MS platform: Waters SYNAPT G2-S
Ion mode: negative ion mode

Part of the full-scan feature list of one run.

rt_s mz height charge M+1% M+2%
16 178.949 3.0e2 - - -
17 371.902 3.2e2 - - -
20 359.870 3.0e2 - - -
25 195.915 3.7e2 - - -
25 440.887 3.2e2 - - -
26 325.184 3.1e2 - - -
30 178.978 4.7e2 - - -
32 146.939 1.2e3 - - -
32 190.928 1.2e3 - - -
32 194.905 1.0e3 - - -
32 307.855 7.4e2 - - -
32 320.885 7.4e2 - - -
32 240.910 7.3e2 - - -
32 102.949 4.0e2 - - -
32 324.863 3.6e2 - - -
32 196.922 3.4e2 - - -
42 365.883 3.8e2 - - -
60 146.932 3.1e2 - - -
63 325.182 3.5e2 - - -
70 255.232 5.8e2 - - -
82 101.941 4.2e2 - - -
84 240.909 4.5e2 - - -
92 378.916 3.2e2 - - -
97 365.885 3.2e2 - - -
97 352.855 3.0e2 - - -
98 195.913 5.1e2 - - -
110 163.941 3.3e2 - - -
113 240.905 3.2e2 - - -
114 316.946 3.0e2 - - -
119 273.033 5.1e2 - - -
121 240.901 3.0e2 - - -
124 102.949 3.0e2 - - -
138 240.911 3.4e2 - - -
139 194.906 5.1e2 - - -
141 378.917 3.8e2 - - -
141 143.935 3.0e2 - - -
149 186.114 1.1e3 - - -
153 365.882 3.3e2 - - -
154 240.909 3.5e2 - - -
156 255.233 7.1e2 - - -
